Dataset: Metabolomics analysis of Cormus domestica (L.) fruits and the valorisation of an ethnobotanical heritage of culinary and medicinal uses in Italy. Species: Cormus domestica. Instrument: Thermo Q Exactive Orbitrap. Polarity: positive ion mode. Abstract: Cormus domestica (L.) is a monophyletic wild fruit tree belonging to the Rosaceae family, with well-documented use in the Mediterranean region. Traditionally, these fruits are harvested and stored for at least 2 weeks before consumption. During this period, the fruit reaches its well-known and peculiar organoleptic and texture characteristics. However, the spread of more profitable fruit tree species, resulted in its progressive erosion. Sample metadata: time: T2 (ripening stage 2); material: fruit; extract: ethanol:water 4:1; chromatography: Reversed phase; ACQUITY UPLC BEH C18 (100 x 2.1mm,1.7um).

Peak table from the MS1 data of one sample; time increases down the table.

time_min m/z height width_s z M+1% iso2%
5.76 267.120 2.1e6 4 1 13 -
5.77 545.199 3.7e6 3 1 30 -
5.77 419.094 3.1e6 3 1 19 -
5.77 147.044 2.5e6 3 - - -
5.77 131.034 1.8e6 4 - - -
5.77 414.139 1.8e6 3 1 21 -
5.77 345.169 1.5e6 2 - - -
5.77 221.117 1.4e6 3 - - -
5.77 331.154 1.4e6 3 - - -
5.77 163.075 1.3e6 4 - - -
5.77 197.078 1.2e6 8 - - -
5.77 540.243 1.2e6 3 1 27 -
5.77 235.060 1.1e6 3 - - -
5.77 215.055 1.1e6 3 - - -
5.78 155.106 4.0e6 4 1 10 -
5.78 187.133 2.2e6 4 - - -
5.78 173.117 1.8e6 3 - - -
5.78 262.201 3.4e6 3 1 13 -
5.78 99.080 2.8e6 3 - - -
5.78 627.241 1.2e6 4 1 29 -
5.79 127.112 4.3e6 5 1 10 -
5.79 697.522 2.9e6 3 1 40 11
5.80 360.255 6.3e6 3 2 44 -
5.80 379.232 1.3e6 3 - - -
5.80 355.172 6.2e6 5 1 19 -
5.80 401.214 4.4e6 3 1 22 -
5.80 173.985 2.0e6 174 - - -
5.80 323.146 2.0e6 4 1 17 -
5.80 350.217 1.2e6 4 - - -
5.80 719.504 1.1e6 3 1 43 -
5.81 517.225 7.9e6 4 1 24 5
5.81 153.127 6.0e6 4 1 13 -
5.81 211.130 5.9e6 3 1 10 -
5.81 145.122 8.2e6 3 1 9 -
5.81 171.138 3.9e6 3 1 10 -
5.81 512.270 3.6e6 3 1 25 -
5.83 329.157 7.8e6 4 1 14 -
5.83 417.118 3.9e6 3 1 23 -
5.83 233.114 1.6e6 6 - - -
5.83 439.099 1.1e6 3 - - -
5.83 267.156 1.1e6 4 - - -
5.83 167.104 1.8e6 3 - - -
5.84 273.167 4.1e6 9 1 12 -
5.84 253.104 3.8e6 3 1 12 -
5.84 115.039 1.8e6 7 - - -
5.86 281.172 3.8e6 3 1 14 -
5.86 237.146 1.4e6 3 - - -
5.86 251.185 1.3e6 7 - - -
5.86 313.162 6.1e6 3 1 15 -
5.86 299.183 1.1e6 2 - - -
5.87 163.133 6.9e6 7 1 9 -
5.87 471.089 3.7e6 3 1 25 -
5.87 107.070 1.4e6 9 - - -
5.87 208.190 1.3e6 6 - - -
5.88 216.159 2.4e6 3 1 12 -
5.89 449.106 3.7e6 3 1 23 -
5.89 444.150 1.1e6 3 - - -
5.89 583.454 3.5e6 3 - - -
5.89 177.054 2.1e6 3 1 15 -
5.89 143.034 2.0e6 9 - - -
5.90 302.691 6.4e6 3 2 30 -
5.90 294.709 2.4e6 3 - - -
5.90 314.674 1.7e6 3 2 43 -
5.90 604.383 1.5e6 3 1 37 -
5.90 131.034 1.4e6 3 - - -
5.90 310.677 1.4e6 3 - - -
5.90 209.081 1.2e6 3 - - -
5.90 451.157 1.2e6 3 - - -
5.90 611.485 6.4e6 3 1 36 -
5.91 584.457 1.2e6 3 - - -
5.91 427.157 1.3e6 3 - - -
5.91 225.148 1.0e6 3 - - -
5.92 295.151 5.7e6 3 1 14 -
5.92 127.112 5.0e6 3 1 11 -
5.92 257.136 2.6e6 6 - - -
5.92 145.122 2.0e6 3 - - -
5.92 318.227 1.6e6 3 - - -
5.93 275.091 2.1e6 3 1 18 -
5.93 211.130 1.9e6 3 - - -
5.93 171.138 1.5e6 3 - - -
5.93 277.141 1.1e6 4 - - -
5.93 396.309 1.1e6 3 2 48 -
5.93 239.125 5.3e6 3 1 11 -
5.93 299.146 3.3e6 3 1 12 -
5.93 225.109 1.7e6 3 - - -
5.93 332.258 1.2e6 3 1 26 -
5.93 459.126 1.2e6 3 - - -
5.93 468.244 1.2e6 3 - - -
5.94 289.164 5.1e6 3 1 15 -
5.94 107.085 4.6e6 22 - - -
5.94 169.122 4.1e6 11 - - -
5.94 473.199 3.6e6 3 1 22 -
5.94 321.131 2.2e6 3 1 18 -
5.94 99.080 1.7e6 3 - - -
5.94 461.856 1.7e6 3 2 61 -
5.94 627.241 1.1e6 2 1 41 -
5.95 472.847 2.1e6 3 2 66 -
5.95 183.078 1.5e6 5 - - -
5.95 355.172 1.2e6 3 - - -
5.96 115.039 1.6e6 2 - - -
